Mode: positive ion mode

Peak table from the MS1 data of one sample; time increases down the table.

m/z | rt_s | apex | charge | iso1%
405.959 | 89 | 3.5e1 | - | -
449.946 | 89 | 6.9e1 | - | -
113.030 | 90 | 7.0e1 | - | -
450.956 | 90 | 6.3e1 | - | -
141.022 | 90 | 5.0e1 | - | -
228.049 | 90 | 2.4e1 | - | -
244.982 | 90 | 2.2e1 | - | -
123.013 | 90 | 1.4e1 | - | -
291.953 | 90 | 1.4e1 | - | -
125.026 | 90 | 4.3e1 | - | -
143.037 | 90 | 4.2e1 | - | -
222.056 | 90 | 4.1e1 | - | -
321.989 | 90 | 2.3e1 | - | -
492.868 | 90 | 1.5e1 | - | -
382.006 | 90 | 1.4e1 | - | -
683.877 | 91 | 2.6e1 | - | -
431.928 | 91 | 1.7e1 | - | -
175.023 | 91 | 4.7e1 | - | -
189.123 | 91 | 2.9e1 | - | -
409.999 | 91 | 2.7e1 | - | -
442.958 | 92 | 3.7e1 | - | -
408.014 | 92 | 1.9e1 | - | -
335.938 | 92 | 3.4e1 | - | -
589.032 | 92 | 2.6e1 | - | -
147.082 | 92 | 1.6e1 | - | -
406.126 | 93 | 4.7e1 | - | -
673.140 | 94 | 6.4e1 | - | -
229.152 | 94 | 5.7e1 | - | -
338.077 | 94 | 5.1e1 | - | -
568.103 | 94 | 3.1e1 | - | -
175.110 | 94 | 1.5e1 | - | -
256.120 | 95 | 3.2e1 | - | -
130.975 | 95 | 2.7e1 | - | -
139.007 | 95 | 4.6e1 | - | -
188.096 | 95 | 2.0e1 | - | -
148.063 | 96 | 2.9e1 | - | -
246.141 | 96 | 1.5e1 | - | -
141.962 | 96 | 3.9e1 | - | -
381.067 | 97 | 3.1e1 | - | -
187.111 | 97 | 1.6e1 | - | -
348.055 | 97 | 2.4e1 | - | -
127.043 | 98 | 1.6e1 | - | -
166.063 | 99 | 4.0e1 | - | -
211.967 | 100 | 1.8e1 | - | -
148.058 | 100 | 1.5e1 | - | -
141.965 | 100 | 3.9e1 | - | -
104.112 | 102 | 2.1e1 | - | -
141.962 | 104 | 4.7e1 | - | -
170.082 | 104 | 1.5e1 | - | -
130.973 | 105 | 2.5e1 | - | -
348.059 | 106 | 3.5e1 | - | -
127.041 | 106 | 1.8e1 | - | -
130.970 | 107 | 2.9e1 | - | -
158.965 | 108 | 4.5e1 | - | -
124.053 | 108 | 4.3e1 | - | -
121.071 | 108 | 2.6e1 | - | -
337.072 | 108 | 2.0e1 | - | -
385.070 | 109 | 7.4e1 | - | -
166.058 | 109 | 5.0e1 | - | -
313.559 | 109 | 3.6e1 | - | -
409.063 | 109 | 2.0e1 | - | -
338.089 | 109 | 2.0e1 | - | -
128.953 | 109 | 1.8e1 | - | -
257.555 | 109 | 2.1e1 | - | -
360.132 | 110 | 1.4e1 | - | -
816.219 | 110 | 4.4e1 | - | -
113.039 | 111 | 7.3e1 | - | -
420.160 | 111 | 1.6e1 | - | -
119.054 | 112 | 5.1e1 | - | -
189.956 | 112 | 3.3e1 | - | -
213.982 | 112 | 2.0e1 | - | -
205.031 | 113 | 5.5e1 | - | -
298.553 | 113 | 4.7e1 | - | -
205.116 | 113 | 2.7e1 | - | -
409.068 | 113 | 4.0e1 | - | -
485.091 | 113 | 3.3e1 | - | -
357.058 | 113 | 1.7e1 | - | -
830.235 | 113 | 1.6e1 | - | -
145.959 | 113 | 1.6e1 | - | -
407.980 | 114 | 6.5e1 | - | -
152.058 | 114 | 5.4e1 | - | -
219.130 | 114 | 4.4e1 | - | -
113.970 | 114 | 3.9e1 | - | -
242.158 | 114 | 1.7e1 | - | -
247.129 | 115 | 4.2e1 | - | -
217.951 | 115 | 3.3e1 | - | -
221.086 | 115 | 2.5e1 | - | -
188.050 | 115 | 1.5e1 | - | -
213.128 | 115 | 1.5e1 | - | -
170.044 | 115 | 5.6e1 | - | -
159.031 | 115 | 2.0e1 | - | -
118.092 | 115 | 1.5e1 | - | -
205.036 | 116 | 5.3e1 | - | -
145.013 | 116 | 2.1e1 | - | -
148.061 | 116 | 1.4e1 | - | -
128.954 | 117 | 2.5e1 | - | -
133.109 | 118 | 6.9e1 | - | -
462.227 | 118 | 4.7e1 | - | -
588.071 | 118 | 1.4e1 | - | -
267.908 | 119 | 1.8e1 | - | -
158.964 | 120 | 5.0e1 | - | -
137.062 | 120 | 3.2e1 | - | -
311.113 | 120 | 4.2e1 | - | -
229.145 | 121 | 6.3e1 | - | -
186.957 | 121 | 1.4e1 | - | -
130.053 | 121 | 1.3e1 | - | -
780.259 | 121 | 4.4e1 | - | -
288.198 | 121 | 2.6e1 | - | -
116.076 | 122 | 4.4e1 | - | -
288.193 | 122 | 2.0e1 | - | -
186.968 | 124 | 1.3e1 | - | -
239.098 | 126 | 2.2e1 | - | -
141.963 | 127 | 5.0e1 | - | -
184.058 | 127 | 3.5e1 | - | -
158.004 | 127 | 2.7e1 | - | -
114.975 | 128 | 1.4e1 | - | -
203.137 | 129 | 2.7e1 | - | -
464.063 | 130 | 2.2e1 | - | -
130.054 | 130 | 1.5e1 | - | -
158.965 | 131 | 6.5e1 | - | -
481.080 | 131 | 5.0e1 | - | -
203.079 | 131 | 3.0e1 | - | -
221.086 | 132 | 2.6e1 | - | -
130.009 | 133 | 1.3e1 | - | -
153.046 | 134 | 1.6e1 | - | -
335.120 | 136 | 5.4e1 | - | -
489.220 | 136 | 1.8e1 | - | -
151.095 | 136 | 1.8e1 | - | -
203.135 | 136 | 7.4e1 | - | -
160.078 | 136 | 4.7e1 | - | -
130.059 | 137 | 1.5e1 | - | -
181.061 | 137 | 3.7e1 | - | -
286.136 | 139 | 5.2e1 | - | -
166.082 | 139 | 1.8e1 | - | -
109.034 | 139 | 1.8e1 | - | -
388.202 | 140 | 6.1e1 | - | -
158.006 | 140 | 2.7e1 | - | -
130.052 | 140 | 1.8e1 | - | -
554.688 | 141 | 1.6e1 | - | -
113.969 | 141 | 6.2e1 | - | -
179.051 | 141 | 3.1e1 | - | -
128.958 | 143 | 3.9e1 | - | -
459.193 | 143 | 2.0e1 | - | -
376.154 | 143 | 2.2e1 | - | -
128.956 | 144 | 4.3e1 | - | -
535.096 | 145 | 3.4e1 | - | -
158.963 | 145 | 7.3e1 | - | -
141.962 | 145 | 4.9e1 | - | -
179.046 | 145 | 3.6e1 | - | -
305.113 | 146 | 7.3e1 | - | -
336.040 | 146 | 1.7e1 | - | -
120.084 | 146 | 1.7e1 | - | -
187.057 | 146 | 2.2e1 | - | -
186.959 | 146 | 1.9e1 | - | -
120.088 | 146 | 1.7e1 | - | -
130.013 | 147 | 1.4e1 | - | -
343.181 | 148 | 1.4e1 | - | -
141.958 | 149 | 3.4e1 | - | -
452.143 | 150 | 3.0e1 | - | -
219.961 | 150 | 6.9e1 | - | -
116.076 | 150 | 2.8e1 | - | -
362.199 | 150 | 1.4e1 | - | -
279.094 | 151 | 4.3e1 | - | -
171.029 | 151 | 3.6e1 | - | -
180.088 | 151 | 1.8e1 | - | -
247.955 | 151 | 4.9e1 | - | -
149.064 | 153 | 5.8e1 | - | -
120.014 | 153 | 1.6e1 | - | -
322.191 | 153 | 1.3e1 | - | -
103.060 | 153 | 5.3e1 | - | -
107.052 | 153 | 3.5e1 | - | -
130.973 | 153 | 2.9e1 | - | -
338.080 | 154 | 3.4e1 | - | -
141.965 | 154 | 4.4e1 | - | -
522.224 | 155 | 1.6e1 | - | -
311.117 | 155 | 7.1e1 | - | -
137.063 | 155 | 6.4e1 | - | -
745.305 | 155 | 4.1e1 | 1 | 63
130.969 | 155 | 3.9e1 | - | -
195.125 | 155 | 2.2e1 | - | -
745.326 | 156 | 6.0e1 | - | -
141.962 | 156 | 4.3e1 | - | -
186.959 | 156 | 2.0e1 | - | -
206.041 | 157 | 2.4e1 | - | -
113.968 | 158 | 4.7e1 | - | -
215.140 | 158 | 1.8e1 | - | -
155.036 | 158 | 3.4e1 | - | -
317.169 | 158 | 3.3e1 | - | -
369.984 | 159 | 6.4e1 | - | -
382.149 | 159 | 3.5e1 | - | -
249.119 | 159 | 4.0e1 | - | -
113.971 | 160 | 5.3e1 | - | -
171.064 | 160 | 2.2e1 | - | -
128.954 | 161 | 3.7e1 | - | -
221.118 | 162 | 7.2e1 | - | -
455.141 | 163 | 3.3e1 | - | -
494.203 | 163 | 3.6e1 | - | -
111.023 | 163 | 2.2e1 | - | -
132.108 | 163 | 1.7e1 | - | -
173.131 | 164 | 3.8e1 | - | -
158.005 | 164 | 3.5e1 | - | -
201.120 | 164 | 3.3e1 | - | -
111.987 | 164 | 1.3e1 | - | -
290.160 | 165 | 1.9e1 | - | -
246.142 | 166 | 5.6e1 | - | -
159.030 | 166 | 3.0e1 | - | -
274.166 | 167 | 2.9e1 | - | -
330.983 | 167 | 2.5e1 | - | -
343.182 | 167 | 1.8e1 | - | -
130.973 | 168 | 4.5e1 | - | -
128.958 | 169 | 4.1e1 | - | -
186.960 | 169 | 2.3e1 | - | -
138.056 | 169 | 1.5e1 | - | -
462.190 | 170 | 1.4e1 | - | -
275.009 | 170 | 1.4e1 | - | -
132.104 | 172 | 3.1e1 | - | -
189.123 | 173 | 5.5e1 | - | -
401.182 | 173 | 2.0e1 | - | -
235.143 | 174 | 4.3e1 | - | -
186.953 | 174 | 2.3e1 | - | -
116.073 | 175 | 1.4e1 | - | -
247.123 | 176 | 3.8e1 | - | -
243.128 | 176 | 7.1e1 | - | -
168.067 | 176 | 2.9e1 | - | -
261.139 | 176 | 2.0e1 | - | -
229.153 | 177 | 4.6e1 | - | -
417.209 | 177 | 1.7e1 | - | -
111.025 | 178 | 2.7e1 | - | -
186.958 | 178 | 2.0e1 | - | -
141.961 | 181 | 4.2e1 | - | -
136.066 | 182 | 3.2e1 | - | -
584.173 | 183 | 4.2e1 | - | -
302.195 | 183 | 3.8e1 | - | -
700.110 | 183 | 3.0e1 | - | -
158.007 | 184 | 2.9e1 | - | -
116.073 | 185 | 1.9e1 | - | -
111.989 | 186 | 1.5e1 | - | -
128.955 | 187 | 4.4e1 | - | -
113.969 | 187 | 6.5e1 | - | -
169.974 | 191 | 1.4e1 | - | -
206.098 | 191 | 6.8e1 | - | -
146.062 | 192 | 6.7e1 | - | -
192.069 | 192 | 2.2e1 | - | -
209.089 | 193 | 2.0e1 | - | -
353.072 | 193 | 6.6e1 | - | -
376.151 | 193 | 2.7e1 | - | -
165.054 | 193 | 2.2e1 | - | -
249.070 | 194 | 4.7e1 | - | -
113.066 | 194 | 2.3e1 | - | -
267.131 | 194 | 5.5e1 | - | -
787.122 | 194 | 3.3e1 | - | -
743.151 | 194 | 2.7e1 | - | -
237.115 | 195 | 4.4e1 | - | -
596.081 | 196 | 1.5e1 | - | -
342.193 | 196 | 2.0e1 | - | -
338.073 | 198 | 4.4e1 | - | -
494.141 | 198 | 2.9e1 | - | -
374.217 | 198 | 4.2e1 | - | -
111.022 | 198 | 1.9e1 | - | -
158.006 | 199 | 3.3e1 | - | -
141.965 | 200 | 3.9e1 | - | -
209.151 | 201 | 3.2e1 | - | -
227.160 | 201 | 2.3e1 | - | -
130.016 | 201 | 1.7e1 | - | -
600.131 | 202 | 2.8e1 | - | -
743.139 | 202 | 2.7e1 | - | -
563.106 | 202 | 2.6e1 | - | -
145.090 | 202 | 1.7e1 | - | -
741.136 | 202 | 1.4e1 | - | -
111.023 | 203 | 2.9e1 | - | -
190.049 | 203 | 1.6e1 | - | -
102.017 | 203 | 1.4e1 | - | -
130.970 | 204 | 4.8e1 | - | -
743.154 | 204 | 3.1e1 | - | -
341.122 | 204 | 3.0e1 | - | -
186.957 | 206 | 1.9e1 | - | -
158.003 | 207 | 3.2e1 | - | -
693.025 | 208 | 5.9e1 | - | -
693.045 | 208 | 4.6e1 | - | -
279.128 | 209 | 3.7e1 | - | -
374.212 | 211 | 3.0e1 | - | -
489.229 | 211 | 1.8e1 | - | -
691.080 | 212 | 1.5e1 | - | -
158.006 | 213 | 3.4e1 | - | -
334.023 | 213 | 6.0e1 | - | -
117.096 | 213 | 5.6e1 | - | -
163.099 | 213 | 4.8e1 | - | -
457.087 | 214 | 6.3e1 | - | -
595.270 | 214 | 3.1e1 | - | -
128.956 | 214 | 3.8e1 | - | -
1214.087 | 216 | 7.4e1 | - | -
634.030 | 216 | 3.9e1 | - | -
611.070 | 216 | 2.1e1 | - | -
102.017 | 216 | 1.5e1 | - | -
607.560 | 217 | 6.9e1 | - | -
681.027 | 217 | 3.2e1 | - | -
130.166 | 218 | 2.6e1 | - | -
102.024 | 218 | 1.6e1 | - | -
437.148 | 219 | 2.7e1 | - | -
444.197 | 220 | 5.0e1 | - | -
565.108 | 220 | 3.4e1 | - | -
452.152 | 221 | 4.5e1 | - | -
611.104 | 221 | 2.5e1 | - | -
147.046 | 222 | 6.9e1 | - | -
773.155 | 222 | 5.5e1 | - | -
263.137 | 222 | 3.1e1 | - | -
128.957 | 223 | 3.9e1 | - | -
741.136 | 223 | 1.9e1 | - | -
538.234 | 224 | 1.4e1 | - | -
667.785 | 225 | 1.6e1 | - | -
111.022 | 226 | 2.4e1 | - | -
452.145 | 227 | 5.6e1 | - | -
565.127 | 227 | 3.5e1 | - | -
924.551 | 227 | 2.2e1 | - | -
451.100 | 227 | 2.1e1 | - | -
593.109 | 227 | 1.3e1 | - | -
580.507 | 228 | 6.0e1 | - | -
1796.188 | 228 | 5.3e1 | - | -
461.085 | 228 | 4.8e1 | - | -
1774.275 | 228 | 3.7e1 | - | -
405.150 | 228 | 1.9e1 | - | -
605.086 | 228 | 1.9e1 | - | -
600.087 | 228 | 1.7e1 | - | -
607.563 | 228 | 6.4e1 | - | -
318.188 | 228 | 3.0e1 | - | -
724.004 | 228 | 1.8e1 | - | -
680.018 | 229 | 6.5e1 | - | -
1185.172 | 229 | 3.7e1 | - | -
338.536 | 229 | 3.4e1 | - | -
318.024 | 229 | 3.0e1 | - | -
615.104 | 229 | 2.5e1 | - | -
757.123 | 229 | 1.6e1 | - | -
338.530 | 230 | 3.6e1 | - | -
177.056 | 230 | 1.9e1 | - | -
474.232 | 230 | 1.9e1 | - | -
141.091 | 230 | 1.4e1 | - | -
620.053 | 230 | 1.6e1 | - | -
727.146 | 231 | 7.6e1 | - | -
676.027 | 231 | 1.8e1 | - | -
410.164 | 231 | 1.3e1 | - | -
634.020 | 231 | 7.4e1 | - | -
635.028 | 231 | 6.9e1 | - | -
608.563 | 231 | 4.8e1 | - | -
1743.303 | 231 | 4.3e1 | - | -
141.962 | 231 | 3.0e1 | - | -
615.120 | 231 | 1.5e1 | - | -
158.965 | 232 | 4.9e1 | - | -
636.040 | 232 | 2.7e1 | - | -
424.151 | 232 | 1.6e1 | - | -
1725.291 | 232 | 6.2e1 | - | -
1199.110 | 232 | 5.0e1 | - | -
600.576 | 233 | 2.6e1 | - | -
556.208 | 233 | 1.6e1 | - | -
445.090 | 233 | 2.2e1 | - | -
407.141 | 234 | 1.8e1 | - | -
339.085 | 234 | 1.4e1 | - | -
209.153 | 235 | 6.6e1 | - | -
896.095 | 235 | 1.5e1 | - | -
633.113 | 235 | 6.9e1 | 1 | 42
635.098 | 236 | 4.6e1 | - | -
627.113 | 236 | 4.2e1 | - | -
1885.199 | 236 | 2.8e1 | - | -
448.073 | 236 | 1.4e1 | - | -
515.107 | 236 | 7.4e1 | - | -
644.107 | 236 | 5.2e1 | - | -
758.170 | 238 | 4.1e1 | - | -
177.055 | 238 | 3.2e1 | - | -
640.228 | 238 | 5.6e1 | 2 | 66
141.958 | 238 | 2.7e1 | - | -
729.180 | 239 | 3.0e1 | - | -
474.178 | 239 | 1.4e1 | - | -
227.084 | 240 | 2.2e1 | - | -
209.152 | 241 | 6.2e1 | - | -
128.955 | 241 | 3.5e1 | - | -
227.163 | 241 | 1.6e1 | - | -
141.963 | 242 | 3.3e1 | - | -
401.140 | 242 | 2.3e1 | - | -
102.018 | 242 | 1.6e1 | - | -
272.105 | 242 | 7.6e1 | - | -
661.265 | 242 | 2.0e1 | - | -
571.274 | 243 | 2.5e1 | - | -
1746.219 | 243 | 7.1e1 | 1 | 129
592.071 | 243 | 6.7e1 | 2 | 56
445.092 | 243 | 6.1e1 | - | -
619.026 | 243 | 5.5e1 | 1 | 41
603.074 | 243 | 4.4e1 | - | -
589.085 | 243 | 2.4e1 | - | -
452.199 | 244 | 4.7e1 | - | -
925.144 | 245 | 3.7e1 | - | -
1069.040 | 246 | 6.4e1 | - | -
481.946 | 246 | 2.7e1 | - | -
581.119 | 246 | 5.6e1 | - | -
481.078 | 247 | 2.3e1 | - | -
322.163 | 247 | 5.7e1 | - | -
111.022 | 247 | 2.3e1 | - | -
691.606 | 249 | 2.6e1 | - | -
374.162 | 249 | 1.9e1 | - | -
330.537 | 249 | 3.4e1 | - | -
141.057 | 249 | 3.1e1 | - | -
592.076 | 250 | 6.3e1 | - | -
